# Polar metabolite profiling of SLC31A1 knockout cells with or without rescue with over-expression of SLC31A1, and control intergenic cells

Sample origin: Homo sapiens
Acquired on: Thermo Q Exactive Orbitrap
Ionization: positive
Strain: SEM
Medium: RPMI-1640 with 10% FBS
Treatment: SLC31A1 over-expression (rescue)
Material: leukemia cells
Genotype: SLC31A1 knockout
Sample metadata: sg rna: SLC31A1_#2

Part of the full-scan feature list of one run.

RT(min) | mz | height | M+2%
11.17 | 252.071 | 2.1e5 | -
11.17 | 759.976 | 2.1e5 | -
11.17 | 279.082 | 2.1e5 | -
11.17 | 291.082 | 2.1e5 | -
11.20 | 422.036 | 3.7e6 | -
11.20 | 584.089 | 2.7e6 | -
11.20 | 201.123 | 4.4e5 | -
11.20 | 830.926 | 3.9e5 | -
11.20 | 426.991 | 3.2e5 | -
11.20 | 708.369 | 3.0e5 | -
11.20 | 567.062 | 2.9e5 | -
11.20 | 342.140 | 2.6e5 | -
11.20 | 259.056 | 2.4e5 | -
11.20 | 619.823 | 2.4e5 | -
11.20 | 97.028 | 2.1e5 | -
11.23 | 305.061 | 3.2e5 | -
11.25 | 210.061 | 1.5e6 | -
11.25 | 589.045 | 6.8e5 | -
11.28 | 247.094 | 3.7e6 | -
11.28 | 180.050 | 3.4e6 | -
11.28 | 366.097 | 2.0e6 | -
11.28 | 398.069 | 1.2e6 | -
11.28 | 236.076 | 7.8e5 | -
11.28 | 252.993 | 6.8e5 | -
11.28 | 206.066 | 6.5e5 | -
11.28 | 137.059 | 4.6e5 | -
11.28 | 319.064 | 4.0e5 | -
11.28 | 369.101 | 3.9e5 | -
11.28 | 222.061 | 3.0e5 | -
11.28 | 223.046 | 2.9e5 | -
11.28 | 249.072 | 2.5e5 | -
11.28 | 831.921 | 2.2e5 | -
11.28 | 231.011 | 2.2e5 | -
11.31 | 175.144 | 1.4e6 | -
11.31 | 231.061 | 1.1e6 | -
11.31 | 319.114 | 1.1e6 | -
11.31 | 191.066 | 7.6e5 | -
11.31 | 158.173 | 7.6e5 | -
11.36 | 744.083 | 8.3e5 | -
11.36 | 303.047 | 4.6e5 | -
11.36 | 364.065 | 2.5e5 | -
11.36 | 352.321 | 2.5e5 | -
11.36 | 341.096 | 2.4e5 | -
11.39 | 993.307 | 6.4e5 | -
11.39 | 149.023 | 4.6e5 | -
11.39 | 287.087 | 4.4e5 | -
11.39 | 143.118 | 3.3e5 | -
11.39 | 993.106 | 2.9e5 | -
11.41 | 177.051 | 1.4e6 | -
11.41 | 161.128 | 1.1e6 | -
11.41 | 134.045 | 9.3e5 | -
11.41 | 233.124 | 4.7e5 | -
11.41 | 172.060 | 2.4e5 | -
11.41 | 267.063 | 2.1e5 | -
11.41 | 150.998 | 2.0e5 | -
11.44 | 199.032 | 1.2e6 | -
11.44 | 828.925 | 8.3e5 | -
11.44 | 631.171 | 4.8e5 | -
11.44 | 247.056 | 3.5e5 | -
11.44 | 708.512 | 2.6e5 | -
11.44 | 621.946 | 2.6e5 | -
11.44 | 158.045 | 2.1e5 | -
11.47 | 710.365 | 3.0e6 | -
11.47 | 343.054 | 2.2e6 | 7
11.47 | 709.649 | 2.0e6 | -
11.47 | 431.102 | 2.0e6 | 7
11.47 | 362.119 | 1.9e6 | -
11.47 | 710.508 | 1.6e6 | -
11.47 | 827.756 | 1.5e6 | -
11.47 | 993.707 | 9.9e5 | -
11.47 | 427.095 | 8.6e5 | -
11.47 | 144.102 | 7.9e5 | -
11.47 | 375.115 | 7.3e5 | -
11.47 | 993.908 | 6.7e5 | -
11.47 | 434.106 | 3.5e5 | -
11.47 | 217.129 | 3.0e5 | -
11.47 | 436.193 | 3.0e5 | -
11.47 | 408.162 | 2.9e5 | -
11.47 | 347.072 | 2.3e5 | -
11.49 | 621.319 | 2.0e6 | -
11.49 | 621.445 | 1.7e6 | -
11.49 | 484.277 | 1.5e6 | -
11.49 | 993.507 | 9.6e5 | -
11.49 | 829.258 | 3.1e5 | -
11.49 | 431.385 | 2.9e5 | -
11.49 | 832.088 | 2.5e5 | -
11.49 | 140.143 | 2.4e5 | -
11.49 | 78.897 | 2.0e5 | -
11.52 | 621.068 | 5.9e5 | -
11.55 | 828.591 | 2.4e6 | -
11.55 | 160.076 | 1.9e6 | -
11.55 | 621.695 | 1.1e6 | -
11.55 | 404.026 | 7.6e5 | -
11.55 | 994.108 | 5.5e5 | -
11.55 | 712.507 | 3.1e5 | -
11.57 | 268.104 | 4.4e5 | -
11.60 | 621.570 | 1.0e6 | -
11.60 | 621.820 | 4.7e5 | -
11.60 | 184.108 | 3.4e5 | -
11.63 | 146.081 | 2.7e6 | -
11.63 | 621.194 | 1.4e6 | -
11.63 | 238.056 | 6.9e5 | -
11.63 | 229.045 | 5.7e5 | -
11.63 | 290.146 | 5.3e5 | -
11.63 | 181.008 | 5.1e5 | -
11.63 | 177.102 | 3.4e5 | -
11.65 | 160.060 | 2.1e6 | -
11.65 | 292.103 | 3.3e5 | -
11.65 | 831.090 | 2.2e5 | -
11.68 | 712.363 | 4.3e5 | -
11.71 | 260.040 | 5.1e5 | -
11.71 | 161.079 | 2.3e5 | -
11.73 | 127.061 | 2.5e5 | -
11.76 | 146.165 | 2.4e6 | -
11.76 | 170.092 | 1.2e6 | -
11.76 | 191.139 | 5.9e5 | -
11.76 | 205.155 | 4.8e5 | -
11.76 | 712.078 | 4.0e5 | -
11.76 | 129.139 | 3.8e5 | -
11.76 | 173.128 | 2.3e5 | -
11.79 | 113.107 | 3.3e6 | -
11.79 | 89.107 | 4.3e5 | -
11.79 | 340.081 | 2.2e5 | -
11.81 | 343.085 | 2.6e5 | -
11.84 | 344.109 | 3.9e5 | -
11.87 | 274.067 | 6.0e5 | -
11.89 | 238.038 | 6.0e5 | -
11.89 | 144.987 | 3.0e5 | -
11.89 | 216.050 | 2.8e5 | -
11.89 | 234.061 | 2.0e5 | -
11.92 | 268.066 | 4.7e5 | -
11.92 | 230.066 | 2.2e5 | -
11.95 | 248.076 | 1.0e6 | -
11.95 | 278.087 | 7.2e5 | -
11.95 | 635.142 | 4.4e5 | -
11.97 | 619.167 | 1.5e6 | 9
11.97 | 277.103 | 1.4e6 | -
11.97 | 616.163 | 9.7e5 | -
11.97 | 284.197 | 7.1e5 | -
11.97 | 712.221 | 5.4e5 | -
11.97 | 454.097 | 4.8e5 | -
11.97 | 259.092 | 4.5e5 | -
11.97 | 238.056 | 4.0e5 | -
11.97 | 505.069 | 4.0e5 | -
11.97 | 293.098 | 2.4e5 | -
11.97 | 289.067 | 2.4e5 | -
11.97 | 830.676 | 2.3e5 | -
12.00 | 123.040 | 2.6e6 | 15
12.00 | 217.045 | 1.2e6 | -
12.00 | 195.025 | 1.2e6 | 15
12.00 | 322.077 | 1.1e6 | -
12.00 | 307.084 | 4.6e5 | -
12.00 | 308.091 | 3.4e5 | -
12.00 | 236.051 | 2.9e5 | -
12.00 | 312.071 | 2.6e5 | -
12.00 | 82.014 | 2.4e5 | -
12.03 | 239.139 | 1.6e6 | -
12.03 | 164.067 | 1.5e6 | 16
12.03 | 137.071 | 6.2e5 | -
12.03 | 141.051 | 4.3e5 | -
12.03 | 156.991 | 4.0e5 | -
12.03 | 228.975 | 3.3e5 | -
12.03 | 686.972 | 2.3e5 | -
12.06 | 294.082 | 2.1e5 | -
12.06 | 313.176 | 2.0e5 | -
12.08 | 263.087 | 2.2e6 | -
12.08 | 245.077 | 1.1e6 | -
12.11 | 506.944 | 3.9e6 | 16
12.11 | 547.972 | 3.5e6 | 13
12.11 | 523.972 | 1.7e6 | 8
12.11 | 524.956 | 8.2e5 | -
12.11 | 249.072 | 7.7e5 | -
12.11 | 226.180 | 4.9e5 | -
12.11 | 569.954 | 3.0e5 | -
12.11 | 261.072 | 2.9e5 | -
12.14 | 528.926 | 3.8e5 | -
12.16 | 444.032 | 1.2e6 | -
12.19 | 189.160 | 3.2e6 | -
12.19 | 528.942 | 2.0e5 | -
12.22 | 228.196 | 1.6e6 | -
12.22 | 155.081 | 4.0e5 | -
12.22 | 310.009 | 3.0e5 | -
12.22 | 244.191 | 2.7e5 | -
12.22 | 198.112 | 2.2e5 | -
12.24 | 142.938 | 4.8e5 | -
12.24 | 264.071 | 3.4e5 | -
12.24 | 246.061 | 2.8e5 | -
12.27 | 262.888 | 3.8e5 | -
12.27 | 335.108 | 3.3e5 | -
12.27 | 341.003 | 2.6e5 | -
12.27 | 160.060 | 2.5e5 | -
12.27 | 185.092 | 2.2e5 | -
12.27 | 331.007 | 2.0e5 | -
12.30 | 256.030 | 4.9e5 | -
12.30 | 353.119 | 2.4e5 | -
12.30 | 289.980 | 2.1e5 | -
12.32 | 297.057 | 6.8e5 | -
12.35 | 364.203 | 5.6e5 | -
12.35 | 215.016 | 4.3e5 | -
12.38 | 369.250 | 1.6e6 | -
